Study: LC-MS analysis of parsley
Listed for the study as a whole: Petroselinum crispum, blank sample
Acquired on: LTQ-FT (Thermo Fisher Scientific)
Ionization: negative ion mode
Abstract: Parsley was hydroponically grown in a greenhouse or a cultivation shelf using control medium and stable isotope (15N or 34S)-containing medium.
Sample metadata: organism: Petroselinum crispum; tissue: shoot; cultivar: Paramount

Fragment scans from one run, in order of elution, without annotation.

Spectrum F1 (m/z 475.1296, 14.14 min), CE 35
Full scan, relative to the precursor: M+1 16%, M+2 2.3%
<mz>273.0312 291.1422 325.2070 389.2280 458.2614</mz>
<rel_int>27 39 24 999 31</rel_int>

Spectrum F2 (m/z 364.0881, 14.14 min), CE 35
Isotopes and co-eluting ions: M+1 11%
<mz>142.1751 175.0065 188.1076 304.1098</mz>
<rel_int>32 392 999 82</rel_int>

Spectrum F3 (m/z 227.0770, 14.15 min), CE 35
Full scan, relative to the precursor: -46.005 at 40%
<mz>181.0100</mz>
<rel_int>999</rel_int>

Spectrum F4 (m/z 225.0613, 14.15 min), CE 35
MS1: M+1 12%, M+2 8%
<mz>178.9799</mz>
<rel_int>999</rel_int>

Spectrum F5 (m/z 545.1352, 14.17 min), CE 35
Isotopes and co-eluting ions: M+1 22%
<mz>156.0382 203.0696 217.1649 237.0689 341.0854 356.0366 365.3047 369.1472 370.1909 458.4049 465.1104 481.0922 514.9332 527.4318</mz>
<rel_int>145 586 160 68 147 230 295 999 637 325 245 309 83 516</rel_int>

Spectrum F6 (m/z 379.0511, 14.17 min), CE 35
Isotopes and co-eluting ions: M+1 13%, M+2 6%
<mz>132.9337 185.2020 203.0767 319.0205 341.0396 361.1494</mz>
<rel_int>135 20 999 76 76 28</rel_int>

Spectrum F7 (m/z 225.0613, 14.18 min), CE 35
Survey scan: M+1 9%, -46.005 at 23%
<mz>178.9684</mz>
<rel_int>999</rel_int>

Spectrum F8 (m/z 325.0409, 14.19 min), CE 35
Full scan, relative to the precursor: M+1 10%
<mz>114.9298 132.9983 146.9695 178.9721 182.9221 192.9358 199.2367 209.1165 221.0807 224.9660 226.9545 263.3181 264.9298 267.8466 279.1657 281.3050 297.1299 307.1611</mz>
<rel_int>85 333 91 49 73 46 41 104 184 78 66 52 999 44 176 279 80 112</rel_int>

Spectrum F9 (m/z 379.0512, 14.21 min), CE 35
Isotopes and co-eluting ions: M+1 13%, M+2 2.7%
<mz>132.9567 203.0378 207.0761 242.9395 293.0229 319.1548 335.2639 340.9538 361.1051</mz>
<rel_int>92 999 21 35 30 38 31 40 29</rel_int>

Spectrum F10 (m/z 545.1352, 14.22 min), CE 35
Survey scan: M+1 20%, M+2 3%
<mz>202.8704 204.0544 208.1151 225.1833 306.0966 342.0695 349.2955 353.7597 356.0693 364.8527 369.3075 386.2781 393.4039 412.2655 448.2656 456.3730 458.3123 459.2283</mz>
<rel_int>957 542 161 225 457 507 117 111 227 330 999 111 127 198 198 274 143 427</rel_int>

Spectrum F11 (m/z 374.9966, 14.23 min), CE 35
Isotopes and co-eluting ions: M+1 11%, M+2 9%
<mz>133.0134 202.9849 241.0309</mz>
<rel_int>174 999 57</rel_int>

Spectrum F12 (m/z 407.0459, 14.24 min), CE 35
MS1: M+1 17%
<mz>203.0186 217.0401 225.0723 228.9745 232.9136 235.2105 269.0724 278.0397 286.3481 291.1455 306.0243 331.4062 335.0661 347.2542 363.2916 371.1344 373.1638 389.1404</mz>
<rel_int>960 116 195 970 176 361 249 200 319 231 159 300 538 226 107 371 178 999</rel_int>

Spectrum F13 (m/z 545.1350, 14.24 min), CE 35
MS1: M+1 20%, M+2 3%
<mz>203.0031 204.2290 255.0520 342.0072 388.9719 399.9581 412.0227 414.1154 448.1121 456.2695 459.0438 485.0219 492.2302</mz>
<rel_int>999 532 478 797 67 428 129 173 280 240 266 123 315</rel_int>

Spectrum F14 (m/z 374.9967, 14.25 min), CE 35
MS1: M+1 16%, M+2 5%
<mz>133.0117 202.9891 240.9492</mz>
<rel_int>170 999 56</rel_int>

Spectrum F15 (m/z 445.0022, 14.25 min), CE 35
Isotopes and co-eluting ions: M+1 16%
<mz>202.9674</mz>
<rel_int>999</rel_int>

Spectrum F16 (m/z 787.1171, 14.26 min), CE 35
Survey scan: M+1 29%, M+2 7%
<mz>315.0588 372.0591 383.0712 427.0591 445.1066 477.9845 520.9130 545.3663 582.7852 583.3893 638.9171 649.4281 653.2758 680.9558 689.3155 768.0749 768.9930</mz>
<rel_int>53 54 58 262 999 87 258 140 155 64 72 25 151 34 25 107 89</rel_int>

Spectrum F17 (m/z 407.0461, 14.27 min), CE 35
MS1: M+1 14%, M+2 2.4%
<mz>203.0175 291.1987 293.0565 306.2232 307.0955 331.1396 369.3781 389.3494</mz>
<rel_int>999 78 32 30 38 29 52 51</rel_int>

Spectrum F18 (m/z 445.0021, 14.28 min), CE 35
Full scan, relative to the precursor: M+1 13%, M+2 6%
<mz>202.9686</mz>
<rel_int>999</rel_int>

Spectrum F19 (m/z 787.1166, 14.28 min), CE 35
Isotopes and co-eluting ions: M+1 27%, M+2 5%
<mz>241.0555 294.9581 315.2812 383.0744 426.8785 445.2581 463.8431 513.0124 521.0644 568.2823 583.1924 608.1362 769.2038</mz>
<rel_int>152 67 150 115 734 999 55 27 77 33 242 52 482</rel_int>

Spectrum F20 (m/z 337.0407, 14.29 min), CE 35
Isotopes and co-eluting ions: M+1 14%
<mz>277.0710</mz>
<rel_int>999</rel_int>

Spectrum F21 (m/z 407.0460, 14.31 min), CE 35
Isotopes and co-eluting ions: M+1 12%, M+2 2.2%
<mz>158.9238 203.0095 203.9412 254.0797 269.1427 272.2493 272.9609 291.9550 306.1047 307.1981 346.0406 380.4100</mz>
<rel_int>45 743 999 31 70 41 61 24 40 57 27 21</rel_int>

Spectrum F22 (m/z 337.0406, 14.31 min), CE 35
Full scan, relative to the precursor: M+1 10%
<mz>156.9602 169.0622 175.0615 277.0709</mz>
<rel_int>20 20 21 999</rel_int>

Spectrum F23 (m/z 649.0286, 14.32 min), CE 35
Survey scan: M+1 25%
<mz>236.0760 305.0616 342.0552 344.0630 384.9864 426.9182 445.1754 471.1984 472.1187 503.1940 515.0476 520.4094 534.7367 558.9570 569.3831 572.1913 630.6003 631.2524</mz>
<rel_int>52 76 329 47 145 145 999 192 101 107 133 58 81 84 55 85 113 123</rel_int>

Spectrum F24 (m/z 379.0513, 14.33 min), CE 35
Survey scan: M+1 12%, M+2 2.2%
<mz>134.0824 188.0877 202.9995 204.0795 241.8168 259.1679 261.7294 282.3516 306.9657 317.9232 335.1612 338.7310 342.1314 361.9759 363.3150</mz>
<rel_int>39 238 664 999 70 42 64 42 68 36 41 33 111 123 94</rel_int>

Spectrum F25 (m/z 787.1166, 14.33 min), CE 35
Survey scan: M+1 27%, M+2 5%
<mz>329.2965 431.1165 445.0739 446.1924 584.1543 654.4051 684.1199 769.4367 770.5191</mz>
<rel_int>184 101 999 402 93 264 64 188 575</rel_int>

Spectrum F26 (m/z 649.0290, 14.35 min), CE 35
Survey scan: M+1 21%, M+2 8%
<mz>203.0441 310.3436 336.3275 342.1312 344.2329 376.1566 391.1059 427.1633 445.0908 472.3135 473.2919 508.8021 509.4341 520.2357 551.0309 586.3517 602.9453 605.2907</mz>
<rel_int>95 34 40 322 100 38 35 151 999 47 102 30 52 107 54 197 40 29</rel_int>

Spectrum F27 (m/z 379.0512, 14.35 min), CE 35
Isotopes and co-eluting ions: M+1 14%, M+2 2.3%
<mz>130.9777 202.9671 204.0323 258.9015 281.2492 293.3225 308.1342 336.1475 337.0569 342.1121 361.9922</mz>
<rel_int>62 411 999 85 25 38 73 30 55 41 40</rel_int>

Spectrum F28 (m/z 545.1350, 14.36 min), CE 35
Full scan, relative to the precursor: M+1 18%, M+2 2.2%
<mz>203.0869 205.0523 209.1029 224.9473 304.9956 338.9376 354.8823 358.2014 363.2592 371.3651 375.2896 412.9951 414.3018 430.9407 501.0659 503.1202</mz>
<rel_int>46 34 78 39 42 41 58 69 41 50 132 999 35 28 252 20</rel_int>

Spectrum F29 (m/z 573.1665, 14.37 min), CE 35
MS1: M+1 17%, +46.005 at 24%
<mz>235.2296 325.1511 331.1307 341.0204 369.1760 399.0936 431.4015 439.1470 457.3819 468.9465 475.3911 490.8103 543.2921 554.8710 555.5256</mz>
<rel_int>162 227 322 392 326 794 83 199 68 717 213 558 861 999 70</rel_int>

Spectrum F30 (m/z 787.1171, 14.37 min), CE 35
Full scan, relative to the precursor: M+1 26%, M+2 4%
<mz>306.1842 337.8707 354.0105 384.1823 427.4489 445.3634 446.1241 475.4062 486.1311 521.4559 584.2206 667.4268 690.0047 751.2407 757.4270</mz>
<rel_int>133 72 113 209 799 999 877 285 52 193 335 220 88 175 222</rel_int>

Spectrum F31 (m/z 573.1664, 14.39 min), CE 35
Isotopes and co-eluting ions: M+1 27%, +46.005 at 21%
<mz>253.1142 257.1537 271.9805 324.2606 368.0143 369.0374 387.2106 431.1061 450.7804 469.0003 471.3734 538.3600</mz>
<rel_int>288 315 402 123 561 134 264 999 643 287 139 321</rel_int>

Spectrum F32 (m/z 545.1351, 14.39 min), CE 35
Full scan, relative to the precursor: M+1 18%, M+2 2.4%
<mz>305.0998 323.1301 327.3380 336.7103 343.1899 374.7188 411.1087 413.1158 481.2458 528.9645</mz>
<rel_int>104 28 25 43 38 21 38 999 41 39</rel_int>

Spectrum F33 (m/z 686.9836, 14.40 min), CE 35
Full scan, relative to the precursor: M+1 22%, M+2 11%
<mz>444.9910 464.9468 483.0455</mz>
<rel_int>25 47 999</rel_int>

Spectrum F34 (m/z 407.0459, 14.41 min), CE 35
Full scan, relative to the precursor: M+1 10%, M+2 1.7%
<mz>178.9821 203.0293 204.1176 205.1101 320.9861 363.4460</mz>
<rel_int>21 889 235 999 129 20</rel_int>

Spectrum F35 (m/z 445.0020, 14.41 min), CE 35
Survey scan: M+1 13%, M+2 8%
<mz>202.9867 204.0602</mz>
<rel_int>999 642</rel_int>

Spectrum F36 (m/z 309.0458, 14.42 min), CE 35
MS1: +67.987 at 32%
<mz>132.9492 175.0127 193.0047 291.0200</mz>
<rel_int>107 23 30 999</rel_int>

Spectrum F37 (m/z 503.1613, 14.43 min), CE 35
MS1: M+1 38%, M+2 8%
<mz>203.0226 203.9655 221.0804 287.9778 322.9748 324.8780 332.9600 335.3138 369.0565 373.4116 384.4286 387.0554 415.0074 441.2208 459.4554 483.3543 484.4620 485.2415</mz>
<rel_int>999 91 144 75 78 98 71 59 406 87 64 202 139 131 272 107 150 302</rel_int>

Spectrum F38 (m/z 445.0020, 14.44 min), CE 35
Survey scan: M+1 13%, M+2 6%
<mz>202.9920 203.9858</mz>
<rel_int>999 414</rel_int>

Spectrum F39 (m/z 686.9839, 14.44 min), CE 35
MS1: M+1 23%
<mz>445.1281 465.0172 483.0532</mz>
<rel_int>25 69 999</rel_int>

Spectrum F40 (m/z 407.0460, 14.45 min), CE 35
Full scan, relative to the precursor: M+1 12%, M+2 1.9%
<mz>132.9980 202.9995 204.1858 204.9958 274.8757 304.9886 320.9539 363.2142 373.0080</mz>
<rel_int>25 999 207 735 25 44 177 61 22</rel_int>

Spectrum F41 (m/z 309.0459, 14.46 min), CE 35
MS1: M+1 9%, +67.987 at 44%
<mz>132.9402 174.9254 291.0638</mz>
<rel_int>117 38 999</rel_int>

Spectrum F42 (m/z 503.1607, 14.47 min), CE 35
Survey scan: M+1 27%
<mz>190.9956 203.0858 318.2531 323.3628 324.9243 332.9246 341.1482 365.1285 369.2188 376.8889 379.2175 386.8990 403.1837 413.2608 415.2015 423.1317 484.5166 485.2870</mz>
<rel_int>999 339 218 275 372 177 146 321 124 279 87 142 111 177 269 181 343 505</rel_int>

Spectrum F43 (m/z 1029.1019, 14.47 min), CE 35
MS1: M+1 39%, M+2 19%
<mz>896.6190 942.7483</mz>
<rel_int>999 662</rel_int>

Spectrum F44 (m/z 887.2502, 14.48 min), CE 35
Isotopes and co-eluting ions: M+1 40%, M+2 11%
<mz>351.2589 585.2361 645.2847 681.0027 682.0043 713.4100 752.8173 869.0952</mz>
<rel_int>42 36 999 27 81 41 51 22</rel_int>

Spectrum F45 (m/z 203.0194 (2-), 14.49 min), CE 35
<mz>68.9174 69.9804 72.9425 73.9704 79.8436 87.0193 87.9738 96.8973 98.0190 115.0164 115.9704 116.9937 129.9661 140.9233 141.9110 158.2776 160.0588 186.0137</mz>
<rel_int>301 290 64 129 90 84 62 415 815 187 315 71 93 178 999 52 163 357</rel_int>

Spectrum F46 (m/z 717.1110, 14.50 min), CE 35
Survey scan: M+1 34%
<mz>211.0551 307.1682 322.9581 367.2172 375.1982 436.1606 450.9857 473.2776 483.2097 512.2021 513.1063 619.3216 642.9211 673.2537 699.1251</mz>
<rel_int>32 60 87 130 716 157 153 60 66 269 285 999 218 58 122</rel_int>

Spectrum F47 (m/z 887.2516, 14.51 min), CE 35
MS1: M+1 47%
<mz>383.4296 481.3480 544.2179 605.1926 645.2352 645.9474 683.1877 711.1594 728.2158 808.8979 857.3202 869.7607 870.5150</mz>
<rel_int>23 26 22 22 999 35 29 94 49 62 54 41 44</rel_int>

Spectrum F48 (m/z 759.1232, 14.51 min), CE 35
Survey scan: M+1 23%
<mz>344.2161 415.1501 417.1475 476.9575 495.0652 515.2619 517.2388 583.5009 585.3792 624.5478 625.2868 654.0864 660.2468 671.0657 712.6139 715.6434 723.3141 741.0634</mz>
<rel_int>44 67 999 172 53 80 431 155 280 758 31 120 36 93 75 193 106 31</rel_int>

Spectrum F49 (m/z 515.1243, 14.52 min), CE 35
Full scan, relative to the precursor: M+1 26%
<mz>207.1931 294.1714 338.9298 342.9423 368.6992 381.0398 407.9261 408.9720 427.2079 453.4952 455.4828 497.4310</mz>
<rel_int>123 136 54 69 57 999 69 99 69 46 161 770</rel_int>

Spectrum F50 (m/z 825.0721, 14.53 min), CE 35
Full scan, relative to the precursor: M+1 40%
<mz>241.0220 465.0795 483.1151 620.9634</mz>
<rel_int>26 65 999 49</rel_int>

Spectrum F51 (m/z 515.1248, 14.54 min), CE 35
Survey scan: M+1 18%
<mz>172.9611 259.1096 321.1754 338.9006 341.4116 343.2244 380.9657 399.0512 399.9259 424.8771 429.1124 455.0657 496.7164 497.3653</mz>
<rel_int>558 522 78 559 404 232 978 192 174 317 474 167 221 999</rel_int>

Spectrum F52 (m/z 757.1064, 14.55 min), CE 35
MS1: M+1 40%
<mz>240.8868 413.9431 416.2545 417.0659 451.0240 462.9922 465.1037 480.9544 499.0732 516.2667 517.0860 554.9969 582.8582 624.7769 669.3056 671.0212 678.9200 714.6218</mz>
<rel_int>320 90 233 699 413 194 98 352 677 203 313 105 335 306 999 620 464 336</rel_int>

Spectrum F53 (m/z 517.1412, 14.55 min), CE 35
<mz>174.8870 312.9843 343.1584 351.2526 354.7119 361.1868 383.1205 415.4698 419.2668 429.1959 469.3782 497.0493 499.4084</mz>
<rel_int>153 235 463 127 153 289 999 99 84 52 323 337 615</rel_int>

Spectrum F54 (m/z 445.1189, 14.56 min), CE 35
<mz>202.9443</mz>
<rel_int>999</rel_int>

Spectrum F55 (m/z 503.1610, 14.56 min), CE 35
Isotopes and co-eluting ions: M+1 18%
<mz>237.1541 247.1152 271.9315 292.2139 300.2019 313.0495 328.0571 358.1442 362.3145 369.1759 370.0815 373.2726 400.0816 411.6696 416.8566 437.1282 442.0114 486.1346</mz>
<rel_int>445 366 285 505 967 234 386 380 877 703 999 248 333 554 495 811 229 326</rel_int>

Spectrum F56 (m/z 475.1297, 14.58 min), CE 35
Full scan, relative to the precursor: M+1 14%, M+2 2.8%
<mz>132.8945 181.0575 193.0740 204.0525 209.1300 225.2205 257.1743 270.0147 299.0833 319.0281 341.3008 370.9466 385.2757 386.8216 415.2774 438.6582 457.4206 459.4367</mz>
<rel_int>520 338 501 632 638 636 271 340 261 278 999 440 522 774 685 832 260 174</rel_int>

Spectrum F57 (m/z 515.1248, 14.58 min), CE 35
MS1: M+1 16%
<mz>202.8729 361.1950 366.9858 373.0217 383.0198 427.2118 431.0757 439.2083 455.1303 483.4581 499.0425</mz>
<rel_int>183 39 199 466 301 266 469 101 238 122 999</rel_int>

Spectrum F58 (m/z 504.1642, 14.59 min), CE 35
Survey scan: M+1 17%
<mz>203.1657 240.9870 247.2871 300.2084 319.1012 327.9350 330.9100 331.9804 343.0350 348.0288 368.3082 370.0845 374.0139 388.1559 400.3081 415.8694 438.7031 486.4036</mz>
<rel_int>136 223 275 287 148 326 365 131 208 851 138 390 215 122 130 337 999 925</rel_int>

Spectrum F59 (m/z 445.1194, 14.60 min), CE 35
<mz>202.9844</mz>
<rel_int>999</rel_int>

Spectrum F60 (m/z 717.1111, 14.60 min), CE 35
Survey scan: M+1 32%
<mz>240.9845 242.0680 250.1314 353.1764 357.1595 375.1157 383.2805 421.2935 430.0196 451.1831 475.0461 524.1431 525.3903 531.1255 541.1830 561.3376 619.2836 699.3465</mz>
<rel_int>48 38 36 123 45 999 165 77 49 78 86 80 57 46 147 40 949 35</rel_int>
